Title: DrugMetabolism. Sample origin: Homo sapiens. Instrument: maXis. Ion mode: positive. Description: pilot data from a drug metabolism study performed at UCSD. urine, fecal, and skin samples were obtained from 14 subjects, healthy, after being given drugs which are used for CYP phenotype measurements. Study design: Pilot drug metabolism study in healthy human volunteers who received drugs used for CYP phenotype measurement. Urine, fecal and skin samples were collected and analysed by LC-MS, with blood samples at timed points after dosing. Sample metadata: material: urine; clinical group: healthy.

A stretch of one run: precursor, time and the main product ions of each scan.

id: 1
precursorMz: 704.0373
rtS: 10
masses: [338.1247, 370.0099, 496.8227, 515.7083, 543.0068, 602.0179, 622.0189, 630.7399, 641.0092, 641.4716, 643.9059, 644.0100, 645.0186, 648.0770]
heights: [2, 2, 3, 2, 2, 3, 5, 2, 3, 2, 3, 100, 22, 2]

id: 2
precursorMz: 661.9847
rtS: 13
masses: [122.9229, 124.9182, 174.9412, 216.0149, 250.8645, 264.8447, 304.8951, 343.8518, 390.7846, 491.8963, 517.8918, 622.0311, 659.9857, 661.9861]
heights: [14, 5, 4, 4, 9, 5, 6, 4, 4, 4, 5, 12, 100, 12]

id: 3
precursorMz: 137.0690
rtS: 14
masses: [136.0452, 136.0785, 137.0690]
heights: [10, 2, 100]

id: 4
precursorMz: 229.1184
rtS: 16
masses: [101.0231, 114.0659, 115.0462, 115.0807, 118.0803, 132.0698, 193.1282, 206.8931, 211.9451, 221.9268, 229.1171]
heights: [3, 12, 3, 3, 13, 7, 2, 2, 3, 2, 100]

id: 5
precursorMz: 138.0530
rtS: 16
masses: [94.0633, 107.0266, 119.0322, 125.0421, 138.0534]
heights: [3, 5, 4, 4, 100]

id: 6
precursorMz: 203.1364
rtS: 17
masses: [100.0751, 125.1047, 126.0874, 144.1238, 152.9746, 182.0299, 184.9867, 185.1432, 195.9708, 200.0703, 203.1390]
heights: [24, 5, 16, 5, 6, 6, 4, 9, 3, 5, 100]

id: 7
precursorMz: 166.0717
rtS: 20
masses: [126.9726, 146.9707, 149.0435, 149.0708, 152.0235, 166.0722]
heights: [5, 5, 13, 5, 7, 100]

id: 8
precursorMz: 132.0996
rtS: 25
masses: [84.9538, 86.0937, 87.0960, 103.0718, 132.0994]
heights: [8, 93, 9, 7, 100]

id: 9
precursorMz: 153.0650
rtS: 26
masses: [136.0376, 153.0650]
heights: [50, 100]

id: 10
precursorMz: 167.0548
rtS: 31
masses: [84.9566, 124.0458, 142.9856, 143.9942, 167.0569]
heights: [14, 13, 5, 4, 100]

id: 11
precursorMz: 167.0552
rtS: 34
masses: [84.9549, 102.9698, 124.0419, 125.9856, 143.9970, 144.9961, 149.0475, 152.0703, 167.0563]
heights: [7, 4, 7, 15, 6, 5, 4, 4, 100]

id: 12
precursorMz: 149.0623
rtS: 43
masses: [84.9548, 102.9709, 105.0304, 135.0401]
heights: [38, 56, 100, 56]

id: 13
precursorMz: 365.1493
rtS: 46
masses: [200.9501, 232.9294, 238.9153, 298.8618, 304.9537, 323.0099, 336.8755, 337.3876, 356.2617]
heights: [37, 53, 56, 42, 53, 42, 37, 100, 60]

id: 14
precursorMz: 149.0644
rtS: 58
masses: [84.9568, 105.0309, 105.0462, 108.0075, 113.9597, 115.0844, 130.0105, 130.0861, 132.0019]
heights: [61, 64, 59, 41, 48, 41, 59, 100, 45]

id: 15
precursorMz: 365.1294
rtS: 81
masses: [152.0593, 224.0108, 271.9798, 274.8731, 294.9366, 316.8972, 331.8259, 343.1584]
heights: [100, 45, 36, 52, 48, 55, 43, 43]

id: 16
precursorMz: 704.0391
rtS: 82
masses: [83.0228, 84.9009, 420.1906, 430.9424, 436.8657, 562.7684, 595.3058, 602.0264, 643.8229, 644.0098, 645.0140, 646.0382, 650.7542, 681.8699]
heights: [2, 3, 2, 3, 3, 2, 3, 10, 3, 100, 16, 2, 2, 3]

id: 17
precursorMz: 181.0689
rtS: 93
masses: [90.9430, 97.9658, 122.9956, 124.0492, 131.9646, 135.0427, 141.9584, 144.9660, 155.0345, 159.9699, 181.0690]
heights: [5, 5, 6, 10, 6, 6, 9, 5, 8, 21, 100]

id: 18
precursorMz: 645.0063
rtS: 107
masses: [319.2237, 438.9164, 460.8294, 460.8613, 480.7072, 524.7823, 560.7717, 572.8011, 582.8860, 602.0257, 645.0141]
heights: [27, 23, 20, 22, 20, 24, 23, 22, 30, 20, 100]

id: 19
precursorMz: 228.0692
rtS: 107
masses: [122.0509, 128.9485, 141.9792, 146.9608, 150.0481, 154.9864, 163.9405, 186.9490, 186.9688, 198.0677, 198.0967, 200.9821, 204.9701, 228.0678]
heights: [6, 10, 9, 12, 7, 6, 7, 7, 8, 10, 8, 8, 10, 100]

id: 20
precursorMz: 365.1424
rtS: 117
masses: [142.9436, 192.8861, 226.9652, 268.8597, 292.0878, 293.0449, 302.9499, 308.8754, 316.8651, 340.1041, 341.8770, 345.8728, 363.2774, 365.1371]
heights: [8, 17, 10, 8, 11, 14, 9, 8, 6, 7, 9, 9, 9, 100]

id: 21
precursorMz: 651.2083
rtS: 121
masses: [211.0881, 337.1028, 338.1111, 339.1064, 347.9312, 374.1100, 377.9493, 409.9536, 470.9058, 473.9169, 491.9323, 493.9678, 548.9122, 550.9138]
heights: [7, 100, 37, 11, 6, 6, 6, 6, 6, 6, 5, 5, 5, 5]

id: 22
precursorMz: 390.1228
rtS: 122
masses: [196.0770, 214.0872, 216.8811, 234.8711, 253.0645, 290.8799, 329.1113, 343.1252, 346.0517, 346.9865, 360.8704, 370.8324, 388.2561, 390.1253]
heights: [12, 39, 6, 7, 6, 6, 6, 7, 6, 7, 8, 5, 9, 100]

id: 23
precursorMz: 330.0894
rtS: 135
masses: [139.0346, 139.1170, 149.0589, 150.0620, 228.9223, 248.9861, 252.9021, 268.0554, 272.1436, 277.1496, 298.8665, 305.8957, 328.0786, 330.0923]
heights: [4, 6, 20, 5, 5, 4, 4, 5, 4, 4, 4, 4, 4, 100]

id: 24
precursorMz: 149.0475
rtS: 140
masses: [102.0901, 105.0374, 131.9985]
heights: [100, 72, 64]

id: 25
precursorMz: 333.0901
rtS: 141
masses: [105.0298, 125.1108, 130.0470, 144.9993, 145.0574, 149.0580, 150.0627, 155.0851, 205.0223, 237.0047, 246.9090, 264.9108, 268.1075, 312.0956]
heights: [8, 8, 8, 8, 7, 100, 13, 9, 8, 11, 9, 8, 7, 11]

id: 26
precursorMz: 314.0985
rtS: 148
masses: [105.0322, 134.9969, 149.0577, 150.0582, 173.0497, 213.0137, 227.1030, 252.9596, 256.0106, 266.1117, 298.9144, 312.1271, 312.1882, 314.0940]
heights: [5, 4, 100, 8, 4, 7, 5, 4, 6, 5, 5, 6, 5, 33]

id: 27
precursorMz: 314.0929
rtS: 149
masses: [149.0574, 150.0533, 164.9839, 168.0801, 170.9842, 212.9670, 236.9421, 259.1801, 263.9612, 270.9160, 281.1203, 298.8822, 312.1331, 314.0976]
heights: [100, 8, 5, 4, 4, 8, 4, 5, 4, 8, 6, 4, 8, 44]

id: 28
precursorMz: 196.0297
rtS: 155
masses: [125.9619, 133.0265, 135.0340, 148.0192, 160.9904, 162.7939, 163.0480, 164.0545, 172.9649, 178.0161, 181.0041, 182.1051, 193.0390, 196.0291]
heights: [3, 4, 5, 4, 4, 5, 13, 6, 4, 6, 4, 6, 4, 100]

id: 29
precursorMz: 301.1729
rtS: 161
masses: [99.0760, 150.0924, 223.0343, 239.0927, 242.0626, 264.9942, 270.1510, 270.8868, 271.1447, 281.0569, 286.1566, 287.1631, 299.1638, 301.1730]
heights: [3, 3, 3, 3, 4, 5, 3, 3, 6, 4, 7, 3, 6, 100]

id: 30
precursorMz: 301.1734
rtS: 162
masses: [184.0058, 204.0067, 211.0206, 219.0854, 221.0257, 230.9637, 242.1327, 260.1049, 271.1291, 272.1263, 280.0896, 286.1504, 299.1606, 301.1723]
heights: [3, 3, 5, 4, 5, 4, 3, 4, 9, 4, 5, 14, 11, 100]

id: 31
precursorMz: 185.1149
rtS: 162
masses: [114.9518, 117.9774, 140.9779, 143.9920, 159.1307, 162.0512, 163.1141, 163.9362, 163.9606, 173.9588, 179.9802, 181.1208, 185.1143]
heights: [7, 7, 9, 7, 5, 7, 11, 5, 7, 6, 7, 8, 100]

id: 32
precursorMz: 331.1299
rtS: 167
masses: [149.0562, 230.1319, 243.1076, 258.1330, 272.1439, 273.1519, 283.1285, 284.1379, 297.1405, 299.1586, 301.0796, 316.1032, 329.1161, 331.1304]
heights: [10, 2, 1, 3, 1, 3, 3, 2, 1, 2, 2, 3, 2, 100]

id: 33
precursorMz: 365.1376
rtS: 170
masses: [150.0860, 151.0880, 152.0860, 153.0947, 166.0952, 168.1036, 169.1070, 184.0989, 214.0621, 243.1035, 261.8923, 318.1299, 359.9253, 365.1393]
heights: [9, 7, 18, 7, 9, 10, 9, 18, 15, 8, 7, 7, 6, 100]

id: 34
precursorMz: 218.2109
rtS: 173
masses: [105.0306, 125.9839, 154.9429, 190.0446, 195.0555, 204.0543, 206.0522, 215.0254, 218.2133]
heights: [8, 3, 11, 5, 5, 3, 4, 3, 100]

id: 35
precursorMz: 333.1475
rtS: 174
masses: [149.0581, 150.0639, 152.0911, 168.0953, 182.0637, 232.9334, 249.9088, 296.1388, 298.1458, 300.1612, 301.1729, 331.1309, 331.2063, 333.1445]
heights: [76, 13, 12, 7, 16, 12, 8, 8, 11, 6, 7, 94, 10, 100]

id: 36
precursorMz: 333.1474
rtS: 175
masses: [149.0593, 150.0721, 151.0914, 182.0619, 229.9485, 271.1471, 282.1254, 292.9440, 298.1593, 314.0300, 327.9233, 331.1292, 331.2130, 333.1499]
heights: [77, 9, 10, 18, 8, 7, 10, 7, 13, 9, 9, 100, 13, 55]

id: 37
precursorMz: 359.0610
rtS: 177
masses: [123.0347, 163.0792, 164.9172, 221.0404, 234.0364, 235.1462, 265.0862, 266.9871, 273.0631, 274.0641, 297.0575, 314.8616, 315.0160, 359.0596]
heights: [7, 7, 9, 7, 8, 8, 7, 9, 10, 8, 19, 7, 12, 100]

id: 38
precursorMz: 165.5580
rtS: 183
masses: [84.9492, 100.0611, 103.0268, 117.0551, 126.0560, 138.0027, 138.0253, 147.0420, 147.0636, 148.0690, 153.0647, 157.0416]
heights: [63, 54, 93, 73, 46, 90, 66, 54, 83, 100, 66, 54]

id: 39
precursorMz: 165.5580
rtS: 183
masses: [100.0607, 117.0533, 125.9822, 138.0620, 140.0465, 145.0391, 146.0709, 148.0742, 149.0197, 154.0582, 155.0617, 157.0555]
heights: [52, 35, 19, 27, 22, 34, 19, 100, 18, 42, 31, 27]

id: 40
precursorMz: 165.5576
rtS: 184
masses: [84.9557, 114.0414, 124.0606, 124.0853, 125.9835, 143.9958, 148.0693, 162.0026]
heights: [100, 31, 26, 19, 26, 16, 29, 20]

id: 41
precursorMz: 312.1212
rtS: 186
masses: [85.0264, 132.9887, 149.0591, 179.0383, 190.1253, 208.1022, 213.0055, 228.8538, 230.0686, 237.1332, 251.1242, 277.1495, 310.2020, 312.1212]
heights: [9, 4, 35, 4, 4, 3, 5, 5, 8, 5, 6, 6, 56, 100]

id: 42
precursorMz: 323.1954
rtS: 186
masses: [99.9907, 121.0609, 173.0785, 174.0996, 178.9221, 189.9992, 213.1327, 214.1362, 216.9664, 245.1870, 281.9431, 287.2322, 291.0360, 323.1953]
heights: [8, 6, 6, 8, 7, 13, 15, 6, 7, 6, 9, 10, 7, 100]

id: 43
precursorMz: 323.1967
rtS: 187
masses: [130.0503, 166.9462, 220.0208, 226.1577, 227.1181, 227.1499, 228.1503, 240.9105, 263.9058, 272.9843, 277.1014, 287.2402, 297.0180, 323.1969]
heights: [7, 6, 8, 7, 6, 15, 7, 10, 6, 6, 7, 7, 5, 100]

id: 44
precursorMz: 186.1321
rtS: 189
masses: [75.0226, 89.0372, 117.0654, 127.0926, 144.9902, 145.1018, 146.9578, 162.9943, 163.1128, 170.0562, 181.0140, 181.1262, 183.0357, 186.1287]
heights: [9, 12, 7, 8, 7, 37, 9, 7, 100, 6, 10, 23, 9, 14]

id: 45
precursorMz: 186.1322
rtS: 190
masses: [75.0213, 117.0008, 118.9403, 126.0882, 128.9401, 143.0864, 144.9874, 145.0985, 163.0023, 163.1146, 163.9275, 164.1100, 181.1241, 186.1283]
heights: [11, 6, 6, 6, 9, 5, 7, 10, 6, 100, 5, 6, 29, 15]

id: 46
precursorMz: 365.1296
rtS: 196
masses: [85.9973, 95.0816, 132.9871, 164.9217, 200.9220, 214.9907, 244.8655, 246.9910, 247.1267, 263.0790, 278.9474, 282.0576, 283.0984, 306.0280]
heights: [48, 48, 52, 48, 55, 43, 45, 57, 43, 45, 52, 100, 68, 45]

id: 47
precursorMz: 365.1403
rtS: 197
masses: [153.0688, 199.1043, 220.9876, 247.0982, 267.0172, 267.9840, 277.1316, 282.0818, 284.9504, 302.9752, 321.1228, 334.1352, 343.2043, 363.3084]
heights: [59, 100, 91, 39, 73, 59, 41, 36, 52, 43, 41, 43, 48, 59]

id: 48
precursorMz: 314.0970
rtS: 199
masses: [149.0574, 150.0720, 213.0229, 228.9984, 235.0032, 255.1692, 280.1102, 281.1127, 290.8976, 291.0031, 294.0978, 297.0177, 299.0652, 314.0983]
heights: [62, 6, 6, 5, 5, 5, 5, 19, 6, 6, 5, 6, 5, 100]

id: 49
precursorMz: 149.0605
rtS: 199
masses: [105.0312, 149.0583]
heights: [10, 100]

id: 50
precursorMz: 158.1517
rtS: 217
masses: [102.0887, 132.0131, 134.0050, 139.1101, 158.1511]
heights: [12, 4, 7, 5, 100]

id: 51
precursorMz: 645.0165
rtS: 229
masses: [100.9486, 172.0889, 266.0085, 399.1172, 401.9397, 476.8841, 481.0319, 524.1165, 566.9017, 570.7207, 587.9149, 601.0198, 622.0354, 645.0194]
heights: [85, 73, 76, 76, 61, 61, 67, 67, 73, 61, 100, 61, 61, 100]

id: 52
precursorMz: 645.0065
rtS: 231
masses: [123.1150, 147.0808, 237.0290, 337.0157, 344.9617, 364.8245, 430.8733, 508.9879, 510.4570, 533.0714, 542.9905, 596.9915, 622.0278, 623.0809]
heights: [100, 63, 75, 72, 63, 84, 72, 78, 91, 63, 63, 69, 63, 66]

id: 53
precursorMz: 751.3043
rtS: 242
masses: [121.1000, 128.0595, 264.9752, 420.9607, 437.1940, 438.1924, 438.2270, 439.2087, 455.0076, 554.0780, 654.0224, 704.0599, 710.9896, 732.0163]
heights: [8, 7, 7, 9, 100, 30, 12, 17, 9, 7, 7, 12, 11, 7]

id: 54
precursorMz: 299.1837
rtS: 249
masses: [81.0583, 97.0620, 115.0790, 176.0303, 192.8763, 212.9156, 214.8900, 249.0997, 257.0088, 273.0156, 274.9388, 278.0451, 299.1837]
heights: [7, 6, 10, 9, 7, 8, 6, 6, 9, 5, 8, 8, 100]

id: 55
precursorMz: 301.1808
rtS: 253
masses: [111.1128, 132.9870, 141.0610, 153.0657, 198.9778, 202.0959, 256.8909, 268.9687, 276.9887, 283.1683, 286.0258, 295.0326, 299.1804, 301.1765]
heights: [25, 28, 33, 28, 30, 35, 30, 41, 24, 24, 34, 24, 100, 84]

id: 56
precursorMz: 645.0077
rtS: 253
masses: [342.9318, 369.0168, 381.0663, 388.9455, 414.7535, 428.9784, 429.4739, 487.5431, 517.9907, 521.0460, 525.5134, 573.4540, 605.0378, 609.4877]
heights: [71, 57, 83, 51, 54, 69, 71, 63, 54, 54, 60, 100, 74, 77]

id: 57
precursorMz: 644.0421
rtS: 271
masses: [174.8773, 290.9601, 318.1504, 337.8311, 411.7812, 444.2193, 483.9666, 547.1257, 550.9729, 551.4916, 599.9770, 605.0484, 615.0734, 642.0051]
heights: [78, 69, 81, 72, 66, 84, 84, 81, 66, 100, 69, 66, 66, 69]

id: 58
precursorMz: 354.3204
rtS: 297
masses: [78.0068, 89.0406, 95.0136, 111.1114, 113.0232, 206.9824, 267.2488, 313.2834, 323.8724, 331.3029, 332.3072, 333.2985, 349.3231, 354.3191]
heights: [8, 7, 15, 8, 7, 8, 8, 8, 7, 100, 17, 8, 9, 43]

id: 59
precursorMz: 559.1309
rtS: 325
masses: [120.0223, 223.0580, 225.0620, 227.0435, 299.0781, 355.0687, 357.0695, 358.0675, 359.0529, 372.1068, 373.1028, 374.1003, 375.0964, 559.1321]
heights: [2, 2, 3, 2, 2, 2, 3, 2, 2, 4, 8, 2, 1, 100]

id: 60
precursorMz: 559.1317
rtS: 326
masses: [223.0622, 224.0643, 225.0586, 297.0840, 299.0953, 301.0567, 357.0747, 371.0999, 372.0978, 373.0970, 374.0973, 375.0946, 389.9900, 559.1315]
heights: [6, 2, 2, 2, 2, 3, 4, 3, 4, 5, 2, 2, 1, 100]

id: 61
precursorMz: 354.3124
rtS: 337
masses: [99.0615, 101.0388, 132.0869, 161.0972, 177.1385, 216.9253, 267.1172, 284.1973, 293.2643, 313.2889, 314.3015, 329.2843, 331.3040, 332.3051]
heights: [10, 16, 11, 8, 8, 10, 10, 8, 9, 28, 21, 8, 100, 18]

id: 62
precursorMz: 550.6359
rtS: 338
masses: [185.8925, 251.2882, 287.0710, 298.3500, 311.2186, 337.0992, 372.1201, 372.8830, 461.0368, 464.7340, 465.9188, 504.7449, 548.5008, 550.6301]
heights: [5, 6, 5, 7, 5, 6, 5, 4, 5, 4, 4, 6, 4, 100]

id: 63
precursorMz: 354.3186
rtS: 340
masses: [77.0009, 90.0567, 117.0263, 131.0851, 141.1031, 209.0792, 295.2794, 313.2941, 330.3231, 331.3058, 332.3069, 334.3000, 349.3184, 354.3190]
heights: [7, 6, 8, 7, 8, 6, 11, 34, 6, 100, 30, 9, 7, 50]

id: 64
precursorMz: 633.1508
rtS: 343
masses: [174.0866, 289.0172, 299.0796, 301.0609, 356.0668, 357.0656, 358.0658, 371.0894, 372.1109, 373.0978, 374.0983, 447.1181, 571.0018, 633.1491]
heights: [5, 5, 6, 5, 5, 9, 8, 5, 8, 8, 10, 11, 6, 100]

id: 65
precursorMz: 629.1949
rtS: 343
masses: [223.0625, 297.0820, 299.0570, 355.0713, 356.0653, 371.1037, 372.1043, 373.1087, 374.0964, 429.0876, 430.0932, 431.0926, 445.1263, 446.1209]
heights: [28, 24, 18, 92, 44, 100, 59, 15, 23, 37, 18, 20, 32, 21]

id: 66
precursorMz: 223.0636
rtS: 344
masses: [149.1039, 153.9541, 165.1301, 168.0976, 174.9796, 177.9575, 182.9617, 187.9553, 200.9701, 201.9834, 207.0211, 208.9872, 209.0075, 223.0647]
heights: [13, 28, 16, 13, 13, 16, 19, 14, 32, 36, 22, 29, 19, 100]

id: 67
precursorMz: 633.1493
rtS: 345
masses: [223.0615, 224.0717, 225.0571, 226.0597, 299.0812, 355.0728, 356.0718, 357.0683, 371.1053, 372.1029, 373.0995, 374.1019, 447.1199, 633.1500]
heights: [5, 4, 6, 5, 3, 7, 9, 7, 7, 7, 10, 7, 4, 100]

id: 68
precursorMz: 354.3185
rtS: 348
masses: [75.9919, 76.9984, 79.0174, 89.0381, 95.0878, 131.0778, 295.2832, 313.2986, 314.2923, 331.3029, 332.3066, 333.2910, 349.3184, 354.3218]
heights: [8, 5, 4, 4, 5, 6, 12, 8, 7, 100, 17, 4, 6, 36]

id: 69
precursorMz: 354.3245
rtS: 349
masses: [77.0033, 97.0961, 117.0692, 131.0908, 135.0824, 143.0870, 198.8882, 233.0795, 268.1399, 271.2438, 313.2888, 331.3042, 332.3058, 349.3003]
heights: [8, 15, 7, 13, 7, 8, 7, 8, 6, 7, 33, 100, 12, 9]

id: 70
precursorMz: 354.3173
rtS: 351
masses: [113.0785, 121.0737, 131.0863, 147.0797, 149.0976, 233.0878, 292.0375, 295.2838, 313.2920, 314.2999, 331.3030, 332.3025, 349.3133, 354.3176]
heights: [9, 6, 15, 16, 10, 7, 6, 17, 35, 6, 100, 29, 8, 51]

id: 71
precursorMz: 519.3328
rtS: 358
masses: [190.8978, 239.1077, 285.2622, 291.1167, 292.1154, 347.1826, 403.2410, 404.2467, 414.7429, 459.3041, 460.3065, 461.3181, 481.2777, 482.2872]
heights: [12, 10, 9, 22, 11, 96, 70, 30, 14, 100, 36, 10, 13, 11]

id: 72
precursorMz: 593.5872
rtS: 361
masses: [99.0768, 183.8779, 258.0176, 280.8332, 280.8965, 310.3083, 327.3398, 328.3409, 337.0978, 409.7909, 433.3102, 488.0197, 591.4921, 591.5822]
heights: [7, 7, 9, 8, 6, 100, 16, 9, 9, 7, 12, 6, 6, 7]

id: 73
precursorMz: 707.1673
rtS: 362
masses: [185.0791, 190.9019, 223.0567, 300.0613, 356.0710, 359.0379, 371.0895, 373.0999, 420.3631, 445.1115, 447.1247, 642.7463, 645.0235, 707.1710]
heights: [11, 10, 8, 7, 17, 8, 14, 21, 9, 8, 7, 8, 11, 100]

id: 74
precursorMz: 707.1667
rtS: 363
masses: [223.0632, 224.0583, 225.0604, 297.0802, 356.0703, 357.0738, 361.0281, 371.1056, 372.0970, 373.0993, 430.0866, 446.1211, 447.1180, 707.1683]
heights: [5, 4, 7, 6, 7, 6, 5, 20, 9, 15, 6, 5, 12, 100]

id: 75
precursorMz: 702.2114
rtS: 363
masses: [223.0638, 225.0417, 281.0524, 297.0839, 299.0630, 355.0710, 356.0649, 359.0336, 371.1001, 372.1045, 373.1060, 429.0868, 445.1229, 446.1167]
heights: [53, 26, 19, 26, 36, 79, 46, 27, 100, 25, 28, 23, 43, 19]

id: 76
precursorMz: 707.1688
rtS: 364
masses: [223.0612, 297.0803, 299.0671, 300.0663, 355.0695, 356.0712, 357.0661, 360.0406, 371.1032, 372.1006, 373.1089, 431.0977, 447.1179, 707.1672]
heights: [4, 7, 9, 11, 11, 6, 9, 5, 11, 9, 8, 9, 11, 100]

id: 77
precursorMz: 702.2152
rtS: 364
masses: [223.0616, 225.0452, 285.0088, 299.0597, 300.0636, 355.0696, 356.0698, 357.0634, 359.0305, 371.1007, 372.1027, 373.1018, 429.0935, 445.1173]
heights: [50, 42, 23, 45, 23, 88, 56, 21, 24, 100, 41, 22, 42, 70]

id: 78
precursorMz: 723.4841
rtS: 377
masses: [283.1378, 383.1334, 439.2030, 495.2677, 496.2616, 551.3359, 552.3271, 607.3968, 663.4600, 664.4530, 664.4960, 665.4561, 685.4408, 686.4449]
heights: [11, 13, 19, 14, 9, 26, 8, 41, 100, 34, 14, 16, 38, 13]

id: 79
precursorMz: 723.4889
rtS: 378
masses: [257.0872, 439.1915, 495.2670, 496.2945, 551.3281, 552.3258, 607.3919, 608.3970, 663.4557, 664.4581, 665.4708, 666.4675, 685.4324, 687.4302]
heights: [4, 7, 21, 5, 20, 13, 41, 10, 100, 55, 15, 5, 29, 7]

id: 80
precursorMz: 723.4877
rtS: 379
masses: [327.0851, 439.2050, 440.2048, 495.2617, 496.2621, 551.3262, 552.3286, 607.3918, 608.3932, 663.4544, 664.4630, 665.4759, 685.4339, 686.4417]
heights: [7, 8, 4, 27, 5, 42, 12, 49, 30, 100, 43, 9, 29, 13]

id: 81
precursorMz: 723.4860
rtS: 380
masses: [383.1426, 439.2039, 495.2648, 496.2758, 551.3271, 552.3344, 553.3427, 607.3913, 608.3925, 663.4532, 664.4578, 665.4594, 685.4359, 686.4389]
heights: [6, 11, 22, 5, 26, 13, 3, 42, 23, 100, 47, 11, 25, 7]

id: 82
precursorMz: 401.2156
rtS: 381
masses: [115.9619, 117.9587, 344.6641, 352.6776, 353.1871, 353.6776, 367.0015, 367.9972, 369.0002, 377.0081, 377.8408, 378.0019, 380.7260, 390.2074]
heights: [23, 16, 20, 100, 13, 36, 15, 39, 19, 14, 12, 95, 12, 15]

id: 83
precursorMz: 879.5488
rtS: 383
masses: [167.0391, 214.1126, 217.1037, 217.2396, 218.1094, 219.1155, 356.0791, 566.9919, 606.9480, 663.4686, 680.7706, 686.4325, 788.6344, 862.9283]
heights: [5, 5, 100, 7, 27, 11, 5, 6, 5, 5, 5, 5, 5, 5]

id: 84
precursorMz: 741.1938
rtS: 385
masses: [149.0429, 239.0974, 281.0480, 299.0631, 300.0627, 301.0578, 355.0714, 356.0710, 359.0347, 415.0366, 429.0898, 503.1067, 504.1084, 505.1103]
heights: [20, 14, 17, 100, 25, 25, 27, 18, 21, 25, 48, 55, 20, 15]

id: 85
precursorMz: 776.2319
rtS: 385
masses: [223.0613, 225.0443, 267.0000, 281.0518, 299.0673, 355.0698, 356.0701, 359.0258, 371.1028, 372.1019, 429.0901, 430.0872, 445.1257, 446.1226]
heights: [50, 26, 30, 38, 34, 75, 55, 33, 100, 48, 45, 25, 55, 29]

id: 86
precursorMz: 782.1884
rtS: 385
masses: [224.0625, 225.0540, 282.0482, 297.0816, 301.0604, 355.0692, 356.0629, 357.0640, 371.0984, 372.0986, 373.1030, 445.1319, 447.1175, 782.1839]
heights: [25, 20, 18, 21, 22, 54, 19, 31, 38, 33, 22, 39, 21, 100]

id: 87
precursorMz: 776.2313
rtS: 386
masses: [225.0445, 297.0780, 299.0607, 300.0576, 355.0684, 356.0690, 359.0343, 371.0991, 372.1000, 373.1008, 445.1217, 446.1310, 447.1238, 519.1443]
heights: [24, 35, 39, 18, 66, 25, 22, 100, 55, 42, 32, 25, 20, 18]

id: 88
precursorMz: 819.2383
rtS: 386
masses: [223.0646, 281.0521, 297.0841, 299.0595, 355.0712, 357.0617, 371.1012, 372.1030, 373.1089, 429.0924, 445.1210, 503.1075, 504.1168, 741.1988]
heights: [25, 15, 27, 50, 32, 14, 100, 33, 15, 31, 35, 29, 16, 18]

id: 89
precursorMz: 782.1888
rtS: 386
masses: [223.0575, 225.0613, 285.0125, 299.0664, 355.0703, 357.0584, 360.0172, 361.0264, 373.1040, 431.0814, 447.1174, 607.4163, 779.2291, 782.1879]
heights: [27, 27, 20, 53, 50, 40, 37, 25, 47, 21, 22, 27, 21, 100]

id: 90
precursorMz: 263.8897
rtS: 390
masses: [116.9740, 170.9695, 175.9874, 193.8810, 206.1261, 217.0403, 233.8952, 236.9122, 239.8693, 252.9060, 261.1317, 262.0954, 262.1324, 263.8901]
heights: [6, 8, 8, 8, 9, 9, 10, 5, 8, 11, 13, 9, 100, 17]

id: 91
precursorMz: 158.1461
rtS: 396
masses: [75.9431, 112.0737, 115.9578, 116.0673, 116.9614, 133.9556, 135.9680]
heights: [45, 34, 100, 34, 81, 42, 32]
